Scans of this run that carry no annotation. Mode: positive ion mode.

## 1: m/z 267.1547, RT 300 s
267.1562 → 100,
265.2336 → 16,
265.1461 → 20,
251.2070 → 17,
221.9389 → 15,
220.0423 → 22,
209.1529 → 18,
144.1203 → 15,
127.1087 → 15,
126.0361 → 20

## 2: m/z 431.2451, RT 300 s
431.2439 → 96,
429.2845 → 100,
429.2257 → 75,
377.2262 → 61,
375.1956 → 94,
365.2806 → 64,
305.1300 → 71,
294.9085 → 61,
227.1265 → 69,
199.1321 → 61

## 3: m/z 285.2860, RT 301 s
285.2874 → 100,
283.1430 → 24,
257.0666 → 22,
241.2348 → 77,
240.2296 → 67,
225.1045 → 24,
196.8575 → 28,
168.0513 → 28,
145.0965 → 21,
144.0961 → 21

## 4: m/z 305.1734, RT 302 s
305.1712 → 100,
289.2159 → 49,
287.1223 → 55,
285.2738 → 47,
280.1868 → 53,
265.2265 → 47,
265.0158 → 40,
187.0060 → 53,
171.0212 → 46,
165.0281 → 61

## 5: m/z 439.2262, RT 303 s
439.2304 → 100,
412.7299 → 24,
354.2336 → 22,
351.0789 → 31,
293.2147 → 24,
267.1357 → 34,
242.0387 → 26,
227.0542 → 23,
184.0752 → 23,
139.0753 → 25

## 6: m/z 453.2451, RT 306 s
453.2393 → 100,
451.2911 → 39,
451.2633 → 54,
450.4825 → 27,
450.2482 → 53,
409.7075 → 29,
328.1434 → 28,
298.1229 → 35,
271.1721 → 38,
233.0787 → 27

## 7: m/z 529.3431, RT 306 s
519.2568 → 81,
341.1632 → 86,
314.2220 → 100,
307.1460 → 80,
269.2123 → 97,
263.1304 → 86,
219.1453 → 81,
173.0969 → 83,
168.9971 → 86,
161.1040 → 90

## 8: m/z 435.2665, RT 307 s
435.2680 → 100,
433.2798 → 40,
433.2467 → 54,
406.2259 → 32,
392.2948 → 26,
365.2379 → 26,
307.1842 → 27,
245.0742 → 39,
237.2203 → 28,
189.1242 → 26

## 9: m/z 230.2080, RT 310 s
230.2117 → 100,
214.2057 → 29,
213.0478 → 22,
212.1973 → 30,
210.1958 → 28,
210.1612 → 33,
185.1598 → 25,
184.0700 → 23,
183.0372 → 28,
149.0600 → 28

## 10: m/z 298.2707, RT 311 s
298.2737 → 31,
281.2621 → 51,
280.2598 → 100,
278.2559 → 24,
258.2489 → 21,
257.2528 → 38,
238.2146 → 21,
237.2173 → 21,
167.0595 → 24,
106.0645 → 21

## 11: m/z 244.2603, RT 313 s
242.2874 → 54,
227.2003 → 47,
223.1385 → 58,
220.0926 → 74,
217.8718 → 50,
200.0855 → 73,
163.1546 → 65,
135.0540 → 100,
129.0324 → 66,
118.0446 → 64

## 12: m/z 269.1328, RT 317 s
269.1353 → 100,
267.1488 → 14,
254.2513 → 32,
251.2346 → 8,
235.2074 → 8,
205.0023 → 8,
161.0584 → 10,
135.1115 → 8,
110.8524 → 9,
109.1095 → 9

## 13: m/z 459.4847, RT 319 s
459.4901 → 24,
457.2846 → 21,
421.0984 → 19,
346.6556 → 19,
253.0997 → 21,
231.2569 → 31,
230.2472 → 100,
152.8111 → 21,
129.0321 → 25,
108.9205 → 22

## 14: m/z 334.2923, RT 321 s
334.2957 → 76,
332.3140 → 100,
316.2830 → 37,
315.2290 → 31,
276.1775 → 22,
273.2579 → 24,
270.2786 → 33,
251.2283 → 22,
229.1095 → 22,
190.2404 → 22

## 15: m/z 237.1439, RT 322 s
237.1435 → 100,
235.1306 → 42,
211.2017 → 29,
197.0190 → 42,
191.0317 → 26,
165.0847 → 30,
163.0808 → 51,
154.0909 → 33,
135.0840 → 23,
105.0321 → 34

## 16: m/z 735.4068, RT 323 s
735.4177 → 100,
733.4599 → 36,
733.4282 → 39,
733.2894 → 34,
732.3948 → 35,
373.2010 → 37,
333.1599 → 37,
249.1572 → 34,
218.9275 → 42,
146.0742 → 33

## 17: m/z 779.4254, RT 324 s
779.4352 → 100,
719.8887 → 18,
700.9448 → 17,
437.1949 → 33,
385.2393 → 17,
365.1320 → 17,
243.0033 → 17,
238.9746 → 17,
223.1145 → 18,
197.0506 → 20

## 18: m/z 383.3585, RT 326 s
381.7238 → 79,
381.2211 → 100,
372.1625 → 62,
363.2490 → 75,
338.3268 → 60,
327.2385 → 59,
296.8796 → 69,
292.2033 → 60,
239.1306 → 62,
142.0011 → 63

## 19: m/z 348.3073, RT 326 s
348.3112 → 100,
330.3019 → 58,
312.2989 → 27,
275.8557 → 23,
262.1300 → 23,
261.1127 → 24,
261.0291 → 23,
248.2150 → 23,
210.1148 → 26,
105.0664 → 29

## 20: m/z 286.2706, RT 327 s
286.2728 → 100,
284.2998 → 52,
269.2612 → 33,
268.2589 → 89,
245.0925 → 30,
225.1506 → 34,
207.1453 → 30,
183.0964 → 33,
125.0568 → 32,
105.0074 → 32

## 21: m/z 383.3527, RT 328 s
381.2174 → 68,
381.1902 → 84,
381.1283 → 70,
367.2109 → 70,
360.0264 → 77,
338.2997 → 100,
322.3071 → 100,
261.0390 → 52,
257.1050 → 55,
116.0418 → 66

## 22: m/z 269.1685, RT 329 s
267.1575 → 100,
251.2068 → 72,
249.1668 → 41,
244.8811 → 38,
229.2087 → 32,
216.2413 → 42,
201.0974 → 42,
165.0898 → 33,
161.0967 → 36,
133.9874 → 39

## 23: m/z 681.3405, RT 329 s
681.3504 → 100,
679.4150 → 45,
679.3096 → 28,
679.2678 → 51,
661.3610 → 25,
520.7008 → 33,
486.2416 → 28,
401.3113 → 25,
365.1330 → 91,
337.1015 → 39

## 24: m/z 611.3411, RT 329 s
609.3537 → 78,
609.3035 → 67,
597.2709 → 52,
563.2905 → 54,
513.2744 → 51,
402.1531 → 61,
365.1302 → 100,
281.0777 → 52,
273.1097 → 50,
93.0747 → 59

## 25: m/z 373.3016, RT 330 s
373.3040 → 100,
371.3691 → 11,
371.1620 → 13,
254.2471 → 63,
254.1300 → 9,
253.2155 → 15,
248.8902 → 10,
183.0509 → 10,
139.0710 → 9,
98.0336 → 11

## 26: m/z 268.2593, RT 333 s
266.1093 → 50,
251.1519 → 58,
250.2428 → 100,
241.8288 → 54,
214.2700 → 54,
138.0939 → 61,
122.1032 → 62,
118.9501 → 48,
109.0982 → 49,
102.0870 → 50

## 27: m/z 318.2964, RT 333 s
318.3009 → 100,
316.3375 → 18,
300.2870 → 42,
284.3136 → 20,
280.2440 → 16,
276.3194 → 18,
259.1840 → 20,
217.8627 → 16,
208.9169 → 17,
82.9943 → 19

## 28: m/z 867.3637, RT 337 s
865.4604 → 7,
671.3073 → 8,
456.1613 → 10,
455.1711 → 9,
454.3414 → 11,
454.1718 → 24,
453.1688 → 100,
451.2097 → 7,
363.1530 → 7,
284.2162 → 7

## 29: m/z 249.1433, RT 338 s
247.1290 → 88,
241.1147 → 86,
232.1716 → 67,
169.0518 → 84,
165.0926 → 90,
135.0841 → 100,
135.0564 → 86,
125.0617 → 84,
109.0683 → 73,
96.0340 → 78

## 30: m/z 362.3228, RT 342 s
362.3257 → 100,
345.3140 → 16,
344.3167 → 23,
325.1900 → 10,
324.0819 → 9,
262.9400 → 10,
184.9731 → 12,
158.9689 → 10,
125.0413 → 9,
95.9031 → 9

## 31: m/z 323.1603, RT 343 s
321.1932 → 22,
321.1099 → 100,
281.1441 → 15,
219.0923 → 15,
190.0836 → 15,
185.0950 → 17,
135.0445 → 14,
130.0198 → 15,
124.1150 → 13,
123.1081 → 14

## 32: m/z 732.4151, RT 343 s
732.4150 → 100,
730.4442 → 34,
730.0597 → 24,
696.4724 → 28,
547.2733 → 23,
536.2659 → 23,
379.2386 → 25,
331.8495 → 26,
318.1044 → 24,
302.7631 → 24

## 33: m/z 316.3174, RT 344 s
316.3203 → 100,
299.1516 → 6,
274.2192 → 8,
250.9733 → 7,
245.2269 → 6,
207.1628 → 6,
149.0608 → 16,
147.1129 → 7,
106.0831 → 6,
106.0472 → 6

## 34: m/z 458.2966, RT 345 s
458.3025 → 100,
456.2446 → 55,
455.3797 → 30,
455.2402 → 45,
441.3234 → 33,
438.3320 → 30,
391.3026 → 31,
375.2340 → 32,
362.2472 → 40,
229.1243 → 31

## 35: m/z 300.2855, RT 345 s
283.2781 → 27,
282.2786 → 100,
280.2176 → 26,
264.2751 → 27,
258.9760 → 23,
257.2557 → 23,
244.1156 → 28,
228.1314 → 35,
205.1426 → 27,
173.1627 → 23

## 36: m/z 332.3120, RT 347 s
332.3158 → 100,
330.2062 → 11,
315.3141 → 11,
290.1701 → 15,
284.2940 → 14,
211.1296 → 13,
177.0635 → 13,
149.0678 → 15,
148.9916 → 13,
148.9244 → 12

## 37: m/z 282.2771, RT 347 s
282.2794 → 100,
274.2856 → 9,
265.2534 → 6,
254.2796 → 7,
253.1858 → 7,
252.2651 → 7,
242.0924 → 9,
221.2014 → 7,
156.0914 → 7,
95.0845 → 7

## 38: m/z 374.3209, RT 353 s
372.3138 → 100,
356.7042 → 20,
257.0834 → 18,
256.2330 → 18,
255.2340 → 53,
211.2105 → 19,
149.0593 → 23,
130.1585 → 26,
104.0979 → 20,
97.0999 → 19

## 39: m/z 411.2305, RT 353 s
411.2286 → 100,
409.2022 → 79,
395.2859 → 21,
356.1180 → 21,
355.1871 → 20,
341.2854 → 24,
294.1846 → 23,
243.2116 → 21,
243.1713 → 20,
163.1420 → 21

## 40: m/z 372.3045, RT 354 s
362.7282 → 61,
361.8114 → 59,
318.2180 → 55,
313.2375 → 100,
311.1250 → 54,
256.2416 → 57,
235.1344 → 55,
179.1296 → 53,
144.0987 → 50,
121.1001 → 70

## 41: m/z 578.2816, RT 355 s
338.1115 → 62,
337.1058 → 98,
335.1867 → 38,
319.2271 → 100,
312.1404 → 91,
311.1267 → 69,
302.3096 → 42,
280.2205 → 72,
261.1100 → 68,
117.0647 → 42

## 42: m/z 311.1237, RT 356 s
311.1280 → 100,
309.1342 → 43,
294.2387 → 35,
294.2080 → 33,
293.1404 → 33,
265.8042 → 42,
171.1048 → 36,
142.9355 → 34,
130.8996 → 48,
107.0858 → 34

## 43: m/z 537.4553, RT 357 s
523.3483 → 22,
328.9272 → 19,
292.1774 → 19,
281.2274 → 27,
280.2242 → 100,
272.1702 → 20,
267.1564 → 22,
211.1788 → 24,
189.1276 → 19,
184.0760 → 21

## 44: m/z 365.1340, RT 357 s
365.1365 → 100,
327.1680 → 8,
324.1007 → 6,
322.2187 → 9,
320.0821 → 8,
309.1524 → 6,
305.1102 → 6,
124.0710 → 6,
115.0516 → 8,
105.0710 → 7

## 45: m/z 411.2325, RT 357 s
411.2370 → 100,
409.2858 → 39,
393.1955 → 33,
368.3994 → 36,
348.1665 → 36,
347.1719 → 40,
343.1376 → 33,
274.1274 → 35,
183.0593 → 32,
153.9998 → 32

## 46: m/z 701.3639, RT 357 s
701.3641 → 100,
699.3400 → 42,
605.2955 → 46,
539.3149 → 50,
415.2305 → 46,
407.2388 → 47,
313.1830 → 43,
300.7690 → 41,
191.1393 → 50,
188.1107 → 44

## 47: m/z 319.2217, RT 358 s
319.2210 → 100,
280.2175 → 15,
246.2320 → 16,
237.0740 → 15,
227.1226 → 16,
217.1909 → 18,
197.1544 → 18,
180.1331 → 22,
135.1166 → 19,
105.0689 → 21

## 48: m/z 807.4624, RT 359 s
807.4744 → 100,
799.4863 → 36,
717.3617 → 36,
515.3159 → 36,
432.6552 → 37,
417.2531 → 40,
366.2254 → 38,
302.1861 → 33,
247.1450 → 33,
230.7517 → 31

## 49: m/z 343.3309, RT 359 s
343.3313 → 33,
323.1450 → 27,
305.2351 → 28,
282.2805 → 100,
255.2330 → 43,
163.0748 → 24,
149.1530 → 26,
120.0624 → 31,
106.0372 → 24,
105.0347 → 34

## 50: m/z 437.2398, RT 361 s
437.2382 → 70,
435.2981 → 72,
435.2701 → 100,
435.2324 → 45,
294.0919 → 41,
279.1853 → 44,
269.1146 → 47,
199.1713 → 60,
183.0428 → 42,
121.0585 → 49

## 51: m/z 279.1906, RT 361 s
279.1905 → 100,
277.1855 → 24,
261.1837 → 22,
236.1913 → 20,
215.1854 → 24,
183.1340 → 22,
135.0860 → 28,
131.0862 → 25,
109.0991 → 20,
95.9498 → 20

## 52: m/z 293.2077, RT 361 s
293.2104 → 100,
291.1789 → 33,
257.1847 → 32,
253.1722 → 21,
249.2196 → 28,
247.2096 → 27,
247.1785 → 27,
234.1980 → 28,
151.1056 → 33,
106.0685 → 24

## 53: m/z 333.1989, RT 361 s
333.1969 → 100,
327.0047 → 23,
314.1899 → 22,
267.1619 → 22,
225.1313 → 28,
206.0695 → 23,
193.1277 → 27,
184.1455 → 23,
173.9541 → 29,
92.0061 → 23

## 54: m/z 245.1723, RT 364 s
229.1904 → 41,
218.1448 → 81,
217.1396 → 61,
199.1315 → 100,
179.1723 → 31,
161.9718 → 31,
145.1855 → 37,
145.1015 → 36,
135.0511 → 34,
125.0937 → 40

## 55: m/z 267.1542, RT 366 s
267.1532 → 100,
265.1679 → 18,
265.1394 → 25,
249.2137 → 19,
233.1548 → 18,
221.1892 → 14,
209.1154 → 25,
207.1971 → 20,
181.1519 → 24,
123.1192 → 23

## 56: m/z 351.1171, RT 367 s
351.1200 → 100,
349.2111 → 9,
348.7824 → 6,
320.1098 → 6,
309.9640 → 6,
258.9789 → 5,
171.1397 → 6,
171.1177 → 6,
147.1128 → 6,
101.0399 → 6

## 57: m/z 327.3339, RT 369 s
325.3174 → 59,
296.2963 → 100,
293.2121 → 43,
286.2938 → 47,
267.2633 → 50,
163.0789 → 87,
153.1263 → 45,
149.0576 → 43,
149.0384 → 47,
107.0488 → 46

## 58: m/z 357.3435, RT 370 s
357.3471 → 100,
355.1864 → 4,
313.3548 → 4,
297.2977 → 28,
296.2909 → 91,
279.1520 → 4,
256.2092 → 4,
164.0020 → 5,
109.0972 → 4,
102.9636 → 4

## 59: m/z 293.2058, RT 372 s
293.2099 → 100,
291.1974 → 56,
291.1559 → 64,
277.1792 → 55,
255.9472 → 79,
239.1241 → 58,
165.0815 → 66,
153.0912 → 73,
151.1495 → 57,
149.0548 → 64

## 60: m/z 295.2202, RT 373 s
295.2203 → 100,
293.2054 → 96,
287.1937 → 35,
251.2383 → 31,
243.7486 → 35,
237.2115 → 35,
223.1235 → 28,
209.1960 → 29,
187.1779 → 38,
116.8689 → 28

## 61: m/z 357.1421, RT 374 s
357.1452 → 76,
355.2626 → 24,
355.1510 → 100,
340.3635 → 20,
314.1812 → 18,
296.2945 → 65,
280.0715 → 20,
152.0106 → 20,
148.9222 → 18,
130.0537 → 24

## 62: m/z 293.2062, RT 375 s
293.2073 → 100,
277.2043 → 28,
253.0752 → 36,
230.2108 → 32,
177.0928 → 28,
173.0923 → 39,
165.1669 → 28,
151.1113 → 41,
150.1025 → 30,
118.9179 → 38

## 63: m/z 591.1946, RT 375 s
577.1938 → 21,
570.3951 → 14,
548.3326 → 15,
534.3659 → 17,
425.3255 → 14,
394.2226 → 17,
326.2292 → 14,
308.1068 → 15,
307.0938 → 100,
279.1862 → 17

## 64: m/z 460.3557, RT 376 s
460.3601 → 100,
458.3711 → 19,
442.3387 → 32,
425.3455 → 20,
392.2486 → 19,
366.6554 → 21,
349.1350 → 21,
313.1898 → 19,
225.1470 → 19,
151.0793 → 19

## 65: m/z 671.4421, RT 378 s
671.4511 → 100,
669.4293 → 22,
669.3491 → 37,
669.1125 → 26,
668.4232 → 26,
598.3121 → 24,
337.1070 → 24,
327.2113 → 22,
198.8457 → 23,
111.0476 → 24

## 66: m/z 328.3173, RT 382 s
312.3147 → 22,
311.3161 → 16,
310.3608 → 16,
310.3080 → 100,
280.2972 → 27,
267.2702 → 19,
157.0528 → 19,
139.1346 → 15,
128.0553 → 16,
119.0958 → 19

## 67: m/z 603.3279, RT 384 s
603.3322 → 100,
601.3915 → 10,
585.3508 → 10,
366.1365 → 14,
365.1325 → 16,
321.2068 → 9,
271.1323 → 11,
261.1159 → 10,
185.1379 → 9,
181.0818 → 9

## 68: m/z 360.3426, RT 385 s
360.3450 → 100,
358.1439 → 29,
342.3424 → 28,
325.3293 → 24,
280.1499 → 25,
268.1613 → 27,
250.0905 → 23,
231.1406 → 22,
114.1094 → 28,
102.0908 → 25

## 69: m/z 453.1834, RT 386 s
453.1866 → 100,
451.3081 → 13,
451.2428 → 17,
413.1792 → 14,
327.2171 → 13,
307.2573 → 14,
287.1459 → 16,
209.2100 → 13,
135.0721 → 15,
97.0643 → 13

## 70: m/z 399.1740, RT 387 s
399.1779 → 100,
384.9727 → 6,
377.4107 → 7,
368.6881 → 7,
283.2623 → 35,
281.2304 → 6,
163.0741 → 10,
144.0530 → 6,
142.9348 → 6,
105.0134 → 7

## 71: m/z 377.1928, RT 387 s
375.2404 → 17,
375.2157 → 10,
375.1713 → 6,
304.0974 → 5,
300.2363 → 5,
298.2420 → 19,
297.2389 → 100,
268.0017 → 5,
170.1165 → 5,
121.0999 → 8

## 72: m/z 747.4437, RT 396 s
747.4509 → 100,
744.4341 → 10,
547.2723 → 10,
505.3109 → 14,
403.2865 → 13,
399.6864 → 10,
310.2765 → 11,
284.3328 → 32,
283.0166 → 10,
193.1283 → 10

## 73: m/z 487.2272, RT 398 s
453.2675 → 63,
420.1849 → 67,
407.3372 → 100,
366.0648 → 64,
311.1396 → 63,
310.3151 → 62,
240.1514 → 78,
215.1482 → 77,
146.1033 → 62,
121.0981 → 90

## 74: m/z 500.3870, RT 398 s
500.3942 → 100,
498.3031 → 27,
476.0262 → 21,
463.3275 → 21,
411.2045 → 22,
332.1983 → 21,
313.2250 → 23,
162.1089 → 22,
137.0949 → 26,
111.8799 → 25

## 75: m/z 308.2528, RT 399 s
308.2548 → 100,
306.3018 → 5,
306.2611 → 4,
285.9001 → 4,
247.1476 → 4,
221.7551 → 4,
205.1539 → 4,
143.0352 → 4,
137.1251 → 4,
135.0563 → 4

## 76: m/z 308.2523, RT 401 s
308.2550 → 100,
306.3063 → 25,
306.2540 → 18,
305.2552 → 18,
302.6734 → 14,
291.1877 → 12,
273.2182 → 11,
164.1093 → 16,
103.9943 → 2

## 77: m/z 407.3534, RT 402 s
407.3562 → 100,
405.2698 → 41,
355.7193 → 38,
347.3235 → 34,
346.3087 → 42,
339.1576 → 72,
311.1777 → 36,
240.1437 → 41,
149.1404 → 38,
149.0578 → 34

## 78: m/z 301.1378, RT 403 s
301.1393 → 100,
299.3443 → 14,
286.2330 → 12,
285.2304 → 19,
266.2553 → 14,
245.0709 → 17,
225.0511 → 11,
194.2027 → 12,
147.1176 → 14,
131.0841 → 15

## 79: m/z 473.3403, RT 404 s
471.2782 → 78,
435.3074 → 97,
429.3192 → 75,
354.2268 → 73,
298.8348 → 78,
238.9865 → 83,
235.1710 → 100,
234.0765 → 75,
224.2456 → 81,
189.1983 → 80

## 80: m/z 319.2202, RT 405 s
317.2040 → 82,
303.2200 → 34,
280.2300 → 100,
279.1516 → 80,
235.2378 → 43,
225.2090 → 30,
191.1330 → 48,
151.1106 → 67,
145.1301 → 57,
124.8743 → 36

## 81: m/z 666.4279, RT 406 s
666.4329 → 100,
664.3300 → 19,
663.3293 → 17,
339.1473 → 20,
325.2216 → 17,
319.2194 → 17,
255.2315 → 18,
253.1562 → 16,
184.0739 → 71,
124.9985 → 17

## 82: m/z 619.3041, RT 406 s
619.3085 → 100,
617.4136 → 23,
617.3531 → 13,
500.3688 → 19,
499.3560 → 24,
451.7287 → 12,
435.0781 → 12,
291.2310 → 12,
197.1339 → 14,
141.9347 → 14

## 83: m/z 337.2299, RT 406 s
335.2549 → 94,
335.1859 → 80,
319.2336 → 84,
299.1714 → 84,
259.1448 → 76,
236.1329 → 96,
207.1078 → 100,
177.1210 → 86,
142.9348 → 72,
114.8526 → 96

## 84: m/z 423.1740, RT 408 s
423.1750 → 100,
421.2920 → 11,
420.2775 → 11,
398.1986 → 14,
373.8659 → 10,
361.2321 → 10,
353.2021 → 19,
341.2219 → 10,
331.2114 → 10,
111.0516 → 12

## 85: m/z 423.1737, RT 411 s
423.1749 → 100,
420.2717 → 11,
396.3615 → 8,
340.6741 → 6,
329.1822 → 7,
314.9912 → 9,
291.1972 → 8,
273.1846 → 7,
169.0849 → 8,
114.9572 → 8

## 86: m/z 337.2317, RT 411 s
337.2316 → 100,
335.2234 → 51,
335.1749 → 52,
308.1440 → 62,
293.9241 → 53,
280.2267 → 67,
265.2523 → 48,
200.9586 → 61,
181.9239 → 61,
91.0521 → 56

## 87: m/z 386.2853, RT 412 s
386.2879 → 65,
367.3407 → 29,
325.3309 → 28,
324.3250 → 100,
283.0594 → 21,
239.2406 → 28,
149.0697 → 22,
148.0586 → 58,
130.0492 → 77,
102.0607 → 23

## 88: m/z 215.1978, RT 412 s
215.1975 → 100,
101.0598 → 40,
98.9421 → 37,
91.0540 → 44

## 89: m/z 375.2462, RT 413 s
375.2484 → 100,
373.3412 → 7,
355.2161 → 9,
337.2846 → 8,
324.9027 → 10,
307.1772 → 10,
299.1064 → 9,
263.1303 → 7,
203.1032 → 9,
131.0794 → 8

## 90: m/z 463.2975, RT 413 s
463.3037 → 100,
461.2930 → 13,
457.3183 → 8,
437.2365 → 8,
389.8942 → 7,
365.6797 → 7,
210.1120 → 7,
187.1097 → 8,
174.0489 → 8,
165.0871 → 7

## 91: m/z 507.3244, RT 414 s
505.8047 → 87,
505.3549 → 100,
435.7312 → 79,
429.7978 → 79,
427.3180 → 71,
392.2046 → 67,
307.2368 → 79,
276.1771 → 79,
203.9524 → 97,
95.0862 → 74

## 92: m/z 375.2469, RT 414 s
375.2494 → 100,
355.2165 → 22,
333.1416 → 19,
330.1983 → 20,
301.1648 → 18,
251.0647 → 23,
244.1557 → 27,
220.0952 → 17,
168.8549 → 19,
145.9443 → 19

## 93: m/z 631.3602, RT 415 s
631.3657 → 100,
629.3914 → 22,
628.0530 → 11,
549.8224 → 10,
459.2819 → 10,
459.2520 → 10,
392.2630 → 10,
264.1966 → 13,
241.1232 → 11,
227.2087 → 11

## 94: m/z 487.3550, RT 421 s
487.3587 → 100,
485.3285 → 5,
454.2925 → 5,
380.2392 → 6,
360.2154 → 5,
271.2245 → 4,
271.1622 → 9,
251.1749 → 5,
250.1350 → 5,
173.1231 → 6

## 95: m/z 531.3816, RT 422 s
531.3841 → 100,
529.2876 → 6,
499.3992 → 5,
497.3109 → 5,
471.3339 → 4,
443.3004 → 5,
239.1650 → 4,
233.1183 → 4,
208.1034 → 5,
82.9671 → 4

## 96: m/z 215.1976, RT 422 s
215.1980 → 100,
202.1203 → 15,
172.0746 → 14,
166.8179 → 12,
159.1371 → 12,
156.1035 → 16,
128.0641 → 13,
117.0906 → 19,
109.0984 → 13,
103.0762 → 23

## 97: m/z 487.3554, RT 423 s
487.3616 → 100,
485.3901 → 5,
485.3199 → 4,
453.7923 → 5,
422.2164 → 5,
401.2432 → 4,
370.9433 → 5,
331.2480 → 4,
206.1870 → 5,
135.1278 → 6

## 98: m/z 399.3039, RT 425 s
399.3074 → 100,
365.2569 → 6,
361.3267 → 5,
347.2003 → 5,
338.3405 → 4,
312.2914 → 7,
311.2883 → 10,
281.2458 → 6,
240.7989 → 4,
122.1294 → 5

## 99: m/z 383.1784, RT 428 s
381.3780 → 100,
338.3452 → 49,
325.2003 → 55,
314.2074 → 48,
271.1553 → 45,
203.9918 → 50,
199.1428 → 47,
159.1192 → 55,
151.1815 → 47,
119.0954 → 80

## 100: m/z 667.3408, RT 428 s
665.7838 → 23,
665.3945 → 30,
664.4726 → 67,
663.4559 → 29,
367.2700 → 25,
366.1304 → 23,
365.1348 → 100,
351.2489 → 25,
325.1980 → 75,
185.1488 → 21

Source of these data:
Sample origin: Homo sapiens
Mass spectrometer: maXis
Study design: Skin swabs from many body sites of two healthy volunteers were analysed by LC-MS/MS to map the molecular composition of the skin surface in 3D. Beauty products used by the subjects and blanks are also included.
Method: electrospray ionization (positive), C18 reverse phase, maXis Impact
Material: skin swab
Clinical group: healthy
Extract: ethanol-water (1:1)
Study: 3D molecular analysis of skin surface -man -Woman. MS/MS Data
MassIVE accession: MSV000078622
